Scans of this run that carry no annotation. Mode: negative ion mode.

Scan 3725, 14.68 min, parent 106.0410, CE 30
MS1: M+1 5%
[
70.6020; 100
59.7329; 96
97.4401; 81
100.7098; 80
59.6534; 77
52.5001; 73
]

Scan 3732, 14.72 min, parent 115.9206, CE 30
[
63.1771; 100
85.1648; 99
72.5684; 98
75.3414; 88
103.0676; 85
]

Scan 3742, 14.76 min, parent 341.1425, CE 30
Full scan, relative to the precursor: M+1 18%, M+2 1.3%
[
341.1424; 100
116.9284; 62
99.9257; 29
115.9205; 16
100.9335; 4
329.1430; 3
117.9362; 2
117.9285; 2
297.1528; 1
211.2080; 1
]

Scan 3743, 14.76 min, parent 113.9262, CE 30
[
68.5849; 100
97.4374; 73
65.7592; 40
52.9870; 36
88.1037; 33
54.1399; 31
67.4160; 29
52.4658; 29
74.1644; 27
]

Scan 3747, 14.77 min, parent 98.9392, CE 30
[
98.9390; 100
70.0066; 10
68.0646; 8
]

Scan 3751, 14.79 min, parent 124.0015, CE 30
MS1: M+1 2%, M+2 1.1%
[
96.9288; 100
79.5262; 99
71.3014; 94
97.4416; 94
]

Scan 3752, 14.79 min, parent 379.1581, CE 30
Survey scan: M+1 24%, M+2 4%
[
116.9283; 100
379.1577; 91
99.9256; 79
115.9205; 33
100.9333; 7
100.9257; 3
117.9282; 2
375.1260; 2
]

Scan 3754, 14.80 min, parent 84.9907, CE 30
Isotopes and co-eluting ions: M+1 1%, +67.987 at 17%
[
70.4335; 100
65.1096; 90
81.2603; 90
50.5937; 76
]

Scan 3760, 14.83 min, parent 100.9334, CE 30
[
61.1401; 100
58.7738; 97
55.9905; 93
60.6387; 92
]

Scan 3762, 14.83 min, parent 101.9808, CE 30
[
50.6487; 100
70.6014; 86
87.4928; 82
]

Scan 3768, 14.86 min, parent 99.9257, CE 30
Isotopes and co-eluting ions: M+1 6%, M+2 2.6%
[
99.9257; 100
68.0494; 3
68.0536; 1
90.8755; 1
]

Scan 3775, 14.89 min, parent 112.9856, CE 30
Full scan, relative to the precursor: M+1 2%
[
67.7635; 100
97.4410; 51
100.4926; 11
81.4719; 10
57.8208; 10
]

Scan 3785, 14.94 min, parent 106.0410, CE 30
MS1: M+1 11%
[
67.7504; 100
64.4258; 91
92.2857; 83
59.3707; 81
86.9472; 80
56.2321; 73
96.6100; 71
]

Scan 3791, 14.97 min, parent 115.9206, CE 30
[
97.4378; 100
86.0074; 79
]

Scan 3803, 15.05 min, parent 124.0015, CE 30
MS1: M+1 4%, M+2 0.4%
[
88.2082; 100
121.5072; 99
51.7424; 91
53.8379; 90
74.2111; 89
]

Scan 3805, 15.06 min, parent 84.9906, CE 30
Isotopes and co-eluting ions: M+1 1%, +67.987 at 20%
[
52.6572; 100
62.3572; 91
]

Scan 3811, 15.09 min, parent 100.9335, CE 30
[
69.4952; 100
97.4392; 97
55.9789; 63
56.0235; 59
]

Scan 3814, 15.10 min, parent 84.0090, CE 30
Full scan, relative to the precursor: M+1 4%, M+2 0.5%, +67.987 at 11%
[
84.0092; 100
50.2321; 40
]

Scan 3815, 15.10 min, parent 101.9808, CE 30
[
54.9896; 100
94.6417; 100
65.9081; 93
54.1537; 93
58.6363; 91
90.5197; 85
64.7733; 83
]

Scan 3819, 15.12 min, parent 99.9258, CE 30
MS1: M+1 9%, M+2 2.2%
[
99.9257; 100
69.9784; 1
60.9393; 1
]

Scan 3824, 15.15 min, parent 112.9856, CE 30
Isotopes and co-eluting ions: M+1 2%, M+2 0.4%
[
97.4391; 100
105.8809; 79
78.9969; 78
105.3471; 77
54.2911; 72
109.9586; 71
]

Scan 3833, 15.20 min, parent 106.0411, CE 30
[
64.6227; 100
54.0254; 80
72.0364; 77
]

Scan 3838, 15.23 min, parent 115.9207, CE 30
[
89.9996; 100
70.7097; 92
50.0709; 89
66.7405; 87
97.5251; 87
99.3345; 85
64.2578; 83
]

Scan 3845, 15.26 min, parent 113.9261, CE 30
[
107.5379; 100
]

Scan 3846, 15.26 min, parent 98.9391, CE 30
[
98.9391; 100
88.9576; 8
]

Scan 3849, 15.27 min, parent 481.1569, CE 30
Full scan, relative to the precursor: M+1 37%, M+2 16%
[
96.9599; 100
67.9381; 57
67.9340; 56
435.1513; 21
474.7850; 18
81.9997; 18
290.3125; 15
]

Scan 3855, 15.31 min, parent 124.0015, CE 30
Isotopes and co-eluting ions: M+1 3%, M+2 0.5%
[
63.4488; 100
102.0752; 81
68.6665; 79
82.1180; 77
77.5505; 75
]

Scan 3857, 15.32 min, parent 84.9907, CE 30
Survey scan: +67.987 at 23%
[
70.4311; 100
59.5242; 87
]

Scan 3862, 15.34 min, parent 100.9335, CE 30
[
57.5620; 100
80.5932; 90
]

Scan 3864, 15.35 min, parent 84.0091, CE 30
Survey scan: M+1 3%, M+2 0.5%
[
84.0089; 100
]

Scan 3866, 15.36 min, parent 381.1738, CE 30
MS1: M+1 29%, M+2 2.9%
[
116.9284; 100
381.1737; 97
99.9257; 58
115.9206; 35
100.9334; 7
369.1739; 5
84.9387; 3
351.1644; 3
117.9288; 2
67.9190; 2
]

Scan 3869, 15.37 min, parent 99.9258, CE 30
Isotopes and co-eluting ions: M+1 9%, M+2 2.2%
[
99.9256; 100
69.9787; 1
59.9634; 1
87.9494; 1
]

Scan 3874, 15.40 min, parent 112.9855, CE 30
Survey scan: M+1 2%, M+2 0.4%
[
52.8303; 100
86.1455; 81
72.8682; 80
]

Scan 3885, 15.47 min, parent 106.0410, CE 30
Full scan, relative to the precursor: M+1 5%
[
53.4643; 100
85.5441; 100
]

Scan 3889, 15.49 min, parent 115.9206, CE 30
[
104.0904; 100
101.0413; 96
54.4822; 93
]

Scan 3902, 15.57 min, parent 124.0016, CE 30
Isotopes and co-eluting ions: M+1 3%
[
55.1439; 100
52.6296; 98
66.2870; 90
59.6279; 81
61.7758; 81
52.8319; 73
]

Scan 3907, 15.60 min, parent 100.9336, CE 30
[
55.8583; 100
69.3110; 99
75.0254; 91
]

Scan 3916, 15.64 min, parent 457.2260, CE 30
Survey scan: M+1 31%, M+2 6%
[
115.9206; 100
457.2250; 34
100.9336; 17
299.9522; 9
]

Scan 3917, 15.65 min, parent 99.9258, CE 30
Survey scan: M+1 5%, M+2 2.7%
[
99.9257; 100
68.0824; 1
]

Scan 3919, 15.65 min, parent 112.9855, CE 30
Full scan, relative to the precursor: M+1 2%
[
64.0074; 100
54.5074; 100
87.6272; 94
82.4884; 93
87.2342; 87
75.5827; 82
]

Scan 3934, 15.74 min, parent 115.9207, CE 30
[
106.4670; 100
97.4385; 96
54.8233; 95
59.2691; 88
58.1143; 84
]

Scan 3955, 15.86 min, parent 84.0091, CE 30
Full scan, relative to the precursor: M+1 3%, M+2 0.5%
[
84.0091; 100
]

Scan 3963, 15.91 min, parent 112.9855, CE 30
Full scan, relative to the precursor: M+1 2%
[
93.8389; 100
107.5714; 90
69.3554; 85
59.5512; 81
]

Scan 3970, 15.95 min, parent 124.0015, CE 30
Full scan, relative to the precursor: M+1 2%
[
89.8419; 100
97.3245; 90
57.6154; 87
]

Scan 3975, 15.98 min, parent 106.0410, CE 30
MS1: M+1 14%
[
79.5989; 100
89.5555; 92
]

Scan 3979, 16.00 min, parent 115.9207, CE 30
[
97.9561; 100
88.0722; 97
55.0673; 93
57.0567; 92
]

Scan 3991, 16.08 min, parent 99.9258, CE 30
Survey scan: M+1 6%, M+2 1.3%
[
99.9258; 100
69.9799; 1
68.0595; 1
]

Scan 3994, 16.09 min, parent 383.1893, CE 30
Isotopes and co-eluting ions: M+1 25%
[
383.1895; 100
116.9284; 53
99.9258; 34
115.9206; 15
371.1890; 3
100.9335; 3
353.1815; 2
231.0771; 2
]

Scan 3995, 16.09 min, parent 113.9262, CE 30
[
67.7770; 100
67.7799; 90
97.4413; 66
67.7741; 63
71.8331; 53
54.4439; 52
50.0696; 47
66.7672; 47
60.8459; 46
78.9537; 44
84.4338; 39
79.3303; 38
51.4485; 38
]

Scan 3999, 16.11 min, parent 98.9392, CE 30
[
98.9391; 100
82.9481; 7
]

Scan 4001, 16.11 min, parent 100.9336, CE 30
[
86.1774; 100
85.8745; 97
56.0815; 96
95.9120; 93
62.1026; 86
72.6827; 84
57.7651; 84
]

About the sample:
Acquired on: Thermo Scientific Q Exactive Plus
